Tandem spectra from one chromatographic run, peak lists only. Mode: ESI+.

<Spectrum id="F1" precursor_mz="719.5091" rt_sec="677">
<mz_values>117.096 157.126 175.137 233.178 373.241 375.237 380.246 389.253 402.262 409.269 431.284 433.278 438.289 447.294 460.303 467.310 489.324 491.321 496.333 505.335 518.344 547.366 549.360 563.378 607.403 621.417 665.446 679.461</mz_values>
<intensity_values>91 52 59 47 54 59 52 78 59 71 81 68 88 100 77 79 70 67 56 59 61 51 54 66 57 78 63 82</intensity_values>
</Spectrum>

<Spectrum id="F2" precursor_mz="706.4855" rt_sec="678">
<mz_values>117.095 175.137 186.128 233.178 351.227 380.248 389.253 409.268 409.770 438.289 438.792 447.292 467.311 467.810 496.332 496.831 505.335 525.351 525.854 554.374 563.378 621.418 679.460 680.460 686.803 687.137 687.474 706.486</mz_values>
<intensity_values>5 4 3 3 3 5 7 7 3 9 4 8 9 4 6 4 7 6 3 4 5 6 7 3 7 9 4 100</intensity_values>
</Spectrum>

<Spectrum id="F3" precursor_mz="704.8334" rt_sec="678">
<mz_values>117.095 157.126 175.136 186.128 351.225 380.248 389.253 409.269 438.290 438.790 447.294 467.310 467.812 496.330 496.833 505.337 525.353 525.857 554.373 563.376 621.418 679.462 686.804 687.138 701.480 701.812 702.148 702.484</mz_values>
<intensity_values>30 25 35 30 25 42 48 59 66 25 72 65 37 49 28 57 42 26 32 45 58 63 53 43 66 100 62 32</intensity_values>
</Spectrum>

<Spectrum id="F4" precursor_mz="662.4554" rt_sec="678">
<mz_values>117.095 133.090 157.127 175.140 186.128 233.177 417.270 424.278 431.285 432.273 438.291 439.277 446.286 447.289 453.290 467.310 482.319 489.323 496.325 504.333 548.354 555.366 563.362 592.382 621.404 637.413 641.927 659.685</mz_values>
<intensity_values>100 56 60 65 53 64 65 70 69 73 80 58 59 83 67 84 70 71 70 65 56 53 63 54 62 55 55 62</intensity_values>
</Spectrum>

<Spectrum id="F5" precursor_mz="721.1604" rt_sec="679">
<mz_values>117.095 373.240 375.236 380.249 389.251 402.260 409.268 431.281 433.279 438.290 447.293 460.303 467.310 489.322 489.825 491.319 496.331 505.335 518.344 525.352 547.365 549.363 563.377 607.403 621.419 665.444 679.459 721.162</mz_values>
<intensity_values>3 3 3 3 3 3 3 4 4 4 4 5 4 4 2 3 3 4 4 2 3 3 3 2 3 3 4 100</intensity_values>
</Spectrum>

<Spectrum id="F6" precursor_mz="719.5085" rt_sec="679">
<mz_values>99.085 117.095 157.127 175.136 375.237 380.248 389.252 402.260 409.268 431.280 433.279 438.290 447.293 460.301 467.310 489.322 491.321 496.331 505.336 518.343 525.353 547.364 549.358 563.377 607.400 621.419 665.445 679.456</mz_values>
<intensity_values>45 84 46 67 63 47 73 62 65 83 73 81 71 100 74 86 53 70 70 53 50 44 62 67 61 78 65 80</intensity_values>
</Spectrum>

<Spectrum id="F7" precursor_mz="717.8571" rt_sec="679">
<mz_values>117.095 175.137 373.240 375.239 380.248 389.254 402.261 409.268 431.281 433.279 438.290 447.292 460.302 467.310 489.323 489.825 491.321 496.331 505.335 518.345 525.350 547.366 549.362 563.375 607.403 621.417 665.443 679.461</mz_values>
<intensity_values>93 59 66 62 75 83 76 95 100 74 94 74 98 79 80 57 61 68 69 81 49 62 51 76 61 53 75 81</intensity_values>
</Spectrum>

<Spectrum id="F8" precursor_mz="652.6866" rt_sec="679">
<mz_values>117.096 133.091 177.116 226.954 374.224 417.267 424.276 439.279 446.285 446.787 461.290 468.297 475.307 482.318 483.313 490.314 497.322 504.329 511.846 519.338 526.342 533.349 540.359 562.374 569.378 637.418 649.426 652.685</mz_values>
<intensity_values>7 3 4 3 3 3 3 3 4 3 3 3 4 5 4 3 3 3 3 3 3 5 3 4 4 3 3 100</intensity_values>
</Spectrum>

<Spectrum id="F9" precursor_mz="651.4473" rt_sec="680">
<mz_values>108.092 117.096 157.126 403.250 410.261 417.270 439.270 446.283 461.292 468.292 475.308 477.304 482.311 490.315 504.326 511.836 512.331 519.335 526.350 533.343 548.363 577.373 591.393 648.438 648.927 649.179 649.428 651.438</mz_values>
<intensity_values>42 92 43 43 50 65 42 81 40 52 56 45 52 40 45 40 42 53 43 42 42 51 43 79 51 57 54 100</intensity_values>
</Spectrum>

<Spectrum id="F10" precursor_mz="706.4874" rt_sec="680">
<mz_values>117.096 175.137 186.128 313.202 351.228 371.244 380.249 389.253 409.270 409.771 438.291 438.792 447.294 467.313 467.814 496.333 496.833 505.336 525.353 525.856 554.376 563.379 583.396 621.419 622.424 679.461 680.466 706.488</mz_values>
<intensity_values>5 4 3 2 3 2 5 6 6 3 8 4 7 8 4 7 3 6 5 3 3 5 2 6 3 6 3 100</intensity_values>
</Spectrum>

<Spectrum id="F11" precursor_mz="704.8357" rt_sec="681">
<mz_values>117.096 157.127 175.137 186.128 233.178 313.203 351.227 380.249 389.254 409.271 409.770 438.291 438.792 447.295 467.312 467.815 496.331 496.835 505.337 525.353 525.856 554.373 563.378 583.396 621.421 622.423 679.462 680.467</mz_values>
<intensity_values>66 34 50 41 35 28 34 54 79 86 38 98 40 100 86 40 70 37 87 48 27 44 76 27 91 31 92 34</intensity_values>
</Spectrum>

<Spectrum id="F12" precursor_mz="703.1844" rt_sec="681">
<mz_values>117.095 175.137 186.128 233.178 351.227 371.244 380.249 389.253 409.269 409.772 438.290 438.794 447.295 467.311 467.814 496.333 496.835 505.336 525.355 525.855 554.374 563.378 621.420 679.463 699.970 700.220 700.472 701.480</mz_values>
<intensity_values>54 41 32 30 31 28 65 64 79 32 100 43 89 84 43 74 45 73 62 31 41 65 73 77 31 39 37 30</intensity_values>
</Spectrum>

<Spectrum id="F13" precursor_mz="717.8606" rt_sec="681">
<mz_values>117.096 175.137 373.241 375.239 380.248 389.253 402.263 409.269 431.284 433.281 438.291 447.293 460.304 460.806 467.311 489.324 491.323 496.333 505.336 518.345 525.355 547.366 554.375 563.377 607.406 621.421 665.446 679.462</mz_values>
<intensity_values>82 58 50 59 48 73 76 89 88 63 77 82 100 44 84 84 53 72 73 70 46 54 45 57 57 61 70 77</intensity_values>
</Spectrum>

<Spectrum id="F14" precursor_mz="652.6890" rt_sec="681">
<mz_values>87.050 99.086 115.080 133.091 177.117 388.247 417.266 424.275 425.269 438.287 439.283 453.300 454.289 460.309 468.300 469.307 475.306 482.318 490.319 504.333 512.329 518.346 547.370 555.367 605.401 649.184 649.417 652.687</mz_values>
<intensity_values>3 3 3 3 3 4 5 3 3 3 3 3 3 3 4 3 4 3 4 3 3 3 4 3 3 3 3 100</intensity_values>
</Spectrum>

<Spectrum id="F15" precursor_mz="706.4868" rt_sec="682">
<mz_values>117.096 175.137 186.128 233.178 313.202 351.227 371.243 380.248 389.253 409.268 409.772 438.291 438.792 447.294 467.311 467.814 496.332 496.832 505.335 525.353 525.857 554.373 563.377 583.395 621.419 679.462 680.465 706.487</mz_values>
<intensity_values>4 3 2 2 2 2 2 5 5 7 3 7 3 7 7 4 6 3 5 5 3 3 5 2 6 6 3 100</intensity_values>
</Spectrum>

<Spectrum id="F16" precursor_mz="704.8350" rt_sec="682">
<mz_values>117.095 157.124 175.137 186.128 233.178 313.201 351.228 371.244 380.249 389.254 409.270 409.770 438.291 438.792 447.294 467.311 467.812 496.333 496.834 505.337 525.353 525.856 554.372 563.378 621.420 622.422 679.460 680.464</mz_values>
<intensity_values>47 26 47 37 36 34 35 28 57 69 76 34 98 40 92 100 39 75 35 81 53 28 40 77 77 27 98 38</intensity_values>
</Spectrum>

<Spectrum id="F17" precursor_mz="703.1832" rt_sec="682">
<mz_values>117.096 175.136 233.179 313.201 351.228 380.249 389.253 409.270 409.773 438.290 438.793 447.295 467.311 467.813 496.332 496.832 505.336 525.353 525.855 554.375 563.377 583.393 621.419 679.459 680.464 699.967 700.219 700.468</mz_values>
<intensity_values>50 43 29 31 31 62 67 87 32 89 37 100 76 48 76 34 73 57 31 36 64 31 71 78 31 29 44 36</intensity_values>
</Spectrum>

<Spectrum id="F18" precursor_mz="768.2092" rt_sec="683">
<mz_values>99.086 117.095 157.126 175.137 186.128 233.178 388.247 389.253 405.246 417.266 438.288 446.286 447.295 467.312 475.309 504.329 533.349 562.375 563.377 621.420 720.825 721.161 721.495 737.506 753.497 764.856 765.188 765.527</mz_values>
<intensity_values>68 100 62 74 65 72 70 64 58 71 75 89 85 71 92 81 57 63 70 63 71 90 69 89 63 57 57 63</intensity_values>
</Spectrum>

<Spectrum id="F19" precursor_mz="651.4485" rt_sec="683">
<mz_values>117.097 133.092 157.127 388.250 438.287 447.275 453.298 467.312 475.309 482.310 483.300 489.315 504.328 505.329 523.312 525.358 527.331 547.366 554.373 563.368 569.381 584.397 599.393 621.415 648.435 649.114 649.431 651.443</mz_values>
<intensity_values>68 47 44 43 50 43 61 52 55 50 46 70 45 45 51 58 44 48 64 48 53 46 43 100 59 44 85 68</intensity_values>
</Spectrum>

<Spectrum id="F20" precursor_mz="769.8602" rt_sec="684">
<mz_values>99.085 117.096 175.138 380.248 388.245 389.251 405.246 409.271 417.266 431.280 438.290 446.289 447.296 467.310 475.309 496.328 504.328 505.336 533.349 562.372 563.373 621.419 679.461 720.832 721.166 737.508 753.500 769.861</mz_values>
<intensity_values>3 5 4 2 3 2 2 3 4 2 4 4 3 4 4 2 4 2 4 2 3 3 2 3 3 3 3 100</intensity_values>
</Spectrum>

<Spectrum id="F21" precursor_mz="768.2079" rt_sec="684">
<mz_values>99.086 117.096 157.127 175.136 186.127 233.179 380.249 389.255 405.252 417.270 438.289 446.289 447.293 467.313 475.309 496.336 504.329 505.336 533.352 562.374 563.379 591.395 621.421 679.464 695.458 720.829 721.163 737.501</mz_values>
<intensity_values>48 100 70 69 55 47 53 67 55 51 63 73 61 56 68 50 58 54 60 48 57 53 75 60 59 49 81 50</intensity_values>
</Spectrum>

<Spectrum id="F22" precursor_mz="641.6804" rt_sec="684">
<mz_values>117.095 373.243 380.248 403.249 409.263 419.266 424.265 431.278 453.293 461.296 467.312 475.307 482.314 489.320 496.329 504.327 505.318 511.338 518.341 519.334 525.347 540.354 547.371 549.373 569.375 638.176 638.425 641.680</mz_values>
<intensity_values>2 3 2 3 2 2 2 3 4 2 3 3 3 3 2 2 3 3 2 3 3 3 3 2 3 2 2 100</intensity_values>
</Spectrum>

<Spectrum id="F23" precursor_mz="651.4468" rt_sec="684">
<mz_values>89.066 115.082 117.095 157.126 175.136 226.954 409.271 424.276 431.270 440.279 453.298 460.306 467.311 496.331 496.832 505.333 525.356 533.354 540.364 554.375 554.871 563.363 612.413 621.414 625.381 648.445 648.932 649.421</mz_values>
<intensity_values>57 63 89 56 51 66 55 72 61 49 52 57 86 80 90 51 78 52 47 73 49 58 63 68 50 73 60 100</intensity_values>
</Spectrum>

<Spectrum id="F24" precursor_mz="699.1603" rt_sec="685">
<mz_values>99.085 115.080 117.096 157.127 175.136 186.128 233.177 331.212 371.246 380.248 389.253 409.270 409.772 438.289 438.792 447.295 467.310 467.813 496.331 496.832 505.338 525.353 554.374 563.379 583.394 621.418 679.461 680.463</mz_values>
<intensity_values>24 23 73 45 62 29 36 25 24 53 73 70 23 73 26 100 70 28 67 23 79 43 23 78 27 74 76 24</intensity_values>
</Spectrum>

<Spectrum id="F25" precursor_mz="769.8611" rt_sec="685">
<mz_values>99.085 117.095 175.136 186.128 380.249 388.247 389.253 409.271 417.267 438.292 446.288 446.789 447.295 467.312 475.309 496.330 504.329 505.334 525.353 533.353 562.371 563.377 621.419 679.461 720.829 737.506 753.496 769.862</mz_values>
<intensity_values>3 4 4 3 3 3 3 4 3 3 4 2 4 4 4 2 4 4 2 3 3 3 3 3 2 3 3 100</intensity_values>
</Spectrum>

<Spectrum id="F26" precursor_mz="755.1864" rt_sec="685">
<mz_values>99.086 117.096 175.137 186.128 389.253 395.253 409.271 419.262 424.276 438.289 447.293 453.297 453.797 467.311 482.317 482.818 496.331 496.835 505.335 511.340 540.358 621.420 679.462 706.152 706.488 706.822 737.502 755.186</mz_values>
<intensity_values>3 5 4 3 4 3 4 3 5 6 4 5 3 4 5 3 3 3 3 5 3 3 3 8 9 6 4 100</intensity_values>
</Spectrum>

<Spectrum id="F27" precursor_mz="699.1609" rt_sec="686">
<mz_values>99.085 108.091 115.081 117.095 157.109 157.126 175.137 186.128 233.178 313.201 351.228 371.245 380.249 389.254 409.269 409.774 438.289 438.792 447.295 467.314 496.334 496.836 505.336 525.353 554.373 563.378 621.419 679.461</mz_values>
<intensity_values>29 28 30 83 29 36 71 36 43 29 29 29 50 83 75 28 87 31 100 80 71 29 94 55 38 91 86 87</intensity_values>
</Spectrum>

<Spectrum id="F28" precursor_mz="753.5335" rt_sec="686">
<mz_values>117.096 157.126 175.136 361.223 380.250 395.255 409.270 419.265 424.276 438.290 447.293 453.296 467.315 477.303 482.314 496.333 505.336 511.335 621.421 679.464 706.153 706.482 706.818 707.155 709.472 737.502 750.514 750.848</mz_values>
<intensity_values>68 31 52 34 36 35 48 36 41 45 43 61 48 39 51 33 41 52 43 47 85 100 73 35 49 43 54 38</intensity_values>
</Spectrum>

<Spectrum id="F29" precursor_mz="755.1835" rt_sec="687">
<mz_values>117.095 389.251 395.254 409.270 419.264 424.273 438.290 438.790 447.295 453.295 467.310 477.303 482.314 482.815 496.331 511.339 540.360 540.861 563.378 569.380 621.417 679.464 706.152 706.488 706.822 709.471 737.505 755.184</mz_values>
<intensity_values>5 4 5 4 3 5 4 3 3 5 4 3 6 3 4 4 3 3 3 3 4 4 5 8 6 3 3 100</intensity_values>
</Spectrum>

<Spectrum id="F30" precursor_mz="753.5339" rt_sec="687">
<mz_values>117.095 175.136 380.252 395.254 409.267 419.263 424.273 438.289 447.294 453.297 467.313 477.303 482.317 496.330 505.335 511.339 525.351 540.357 563.378 569.378 621.417 651.430 679.461 706.149 706.489 706.822 709.469 737.497</mz_values>
<intensity_values>70 43 33 38 39 45 39 50 38 53 51 34 59 39 47 32 38 50 30 41 34 34 46 84 100 88 43 37</intensity_values>
</Spectrum>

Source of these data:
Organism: Mus musculus
Mass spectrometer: impact
Material: feces
Method: LC-MS C18 positive ESI, maXis Impact
Latitude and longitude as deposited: 32.84 N, 117.26 W
Extract: 50% methanol
Time: day 3 post-infection
Treatment: Trypanosoma cruzi infection (CL+Luc)
Infection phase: post
Health: Chagas disease (infected)
